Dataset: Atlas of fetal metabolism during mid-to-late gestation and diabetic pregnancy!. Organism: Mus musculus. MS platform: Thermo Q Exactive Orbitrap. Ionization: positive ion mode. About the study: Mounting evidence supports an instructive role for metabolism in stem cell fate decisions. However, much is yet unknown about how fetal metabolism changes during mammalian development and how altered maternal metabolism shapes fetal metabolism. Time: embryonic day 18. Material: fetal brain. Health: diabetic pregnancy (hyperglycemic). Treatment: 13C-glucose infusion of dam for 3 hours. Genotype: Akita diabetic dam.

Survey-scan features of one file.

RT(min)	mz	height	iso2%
3.68	245.095	1.2e5	-
3.68	90.055	8.9e4	-
3.68	182.056	8.0e4	-
3.68	220.090	3.6e4	-
3.68	355.172	3.5e4	-
3.68	302.305	3.1e4	-
3.68	126.066	2.8e4	-
3.68	300.289	2.6e4	-
3.68	212.135	2.4e4	-
3.68	164.083	1.6e4	-
3.68	171.100	1.5e4	-
3.68	391.226	1.5e4	-
3.68	212.070	1.4e4	-
3.68	129.066	1.4e4	-
3.68	136.079	1.3e4	-
3.68	242.056	1.2e4	-
3.73	212.059	1.1e5	-
3.73	114.054	9.4e4	-
3.73	276.180	7.5e4	-
3.73	313.175	5.9e4	-
3.73	139.050	5.4e4	-
3.73	182.048	5.2e4	-
3.73	213.052	4.8e4	-
3.73	203.111	4.8e4	-
3.73	342.201	4.4e4	-
3.73	255.145	2.3e4	-
3.73	137.059	2.2e4	-
3.73	176.070	2.2e4	-
3.73	135.076	2.1e4	-
3.73	139.042	2.0e4	-
3.73	447.213	1.2e4	-
3.79	171.076	1.3e5	-
3.79	192.086	1.2e5	-
3.79	215.139	1.0e5	-
3.79	114.080	7.6e4	-
3.79	114.098	5.0e4	-
3.79	146.117	4.4e4	-
3.79	186.076	3.5e4	-
3.79	258.170	3.4e4	-
3.79	271.092	2.1e4	-
3.79	214.069	1.8e4	-
3.79	251.160	1.7e4	-
3.79	416.027	1.7e4	-
3.79	213.112	1.0e4	-
3.84	333.176	2.1e5	-
3.84	200.092	1.2e5	-
3.84	146.081	1.2e5	-
3.84	218.102	1.1e5	-
3.84	325.153	9.4e4	-
3.84	115.087	7.9e4	-
3.84	185.059	7.6e4	-
3.84	227.125	5.6e4	-
3.84	401.101	4.9e4	-
3.84	126.022	4.5e4	-
3.84	329.142	3.5e4	-
3.84	371.166	2.1e4	-
3.84	195.096	2.1e4	-
3.84	350.120	1.9e4	-
3.84	321.165	1.8e4	-
3.89	115.063	7.9e4	-
3.89	190.014	6.7e4	-
3.89	211.996	5.1e4	-
3.89	136.048	2.9e4	-
3.89	128.071	2.7e4	-
3.89	279.131	2.5e4	-
3.89	283.139	2.1e4	-
3.89	414.126	2.0e4	-
3.89	158.065	1.9e4	-
3.89	149.081	1.9e4	-
3.89	158.096	1.9e4	-
3.89	156.065	1.8e4	-
3.89	173.092	1.7e4	-
3.89	346.160	1.7e4	-
3.89	158.139	1.6e4	-
3.95	212.128	1.3e5	-
3.95	103.054	8.9e4	-
3.95	114.079	6.8e4	-
3.95	410.173	5.6e4	-
3.95	114.062	4.2e4	-
3.95	212.080	4.2e4	-
3.95	334.158	4.0e4	-
3.95	300.120	4.0e4	-
3.95	148.133	3.9e4	-
3.95	114.063	3.6e4	-
3.95	489.169	3.3e4	-
3.95	326.145	3.2e4	-
3.95	252.089	2.1e4	-
3.95	114.083	1.8e4	-
3.95	330.145	1.7e4	-
3.95	189.087	1.5e4	-
4.00	212.130	1.6e5	-
4.00	212.012	1.4e5	-
4.00	212.063	1.3e5	-
4.00	212.084	1.2e5	-
4.00	383.181	1.0e5	-
4.00	213.094	8.8e4	-
4.00	333.111	8.6e4	-
4.00	355.092	8.1e4	-
4.00	181.052	7.9e4	-
4.00	210.050	7.4e4	-
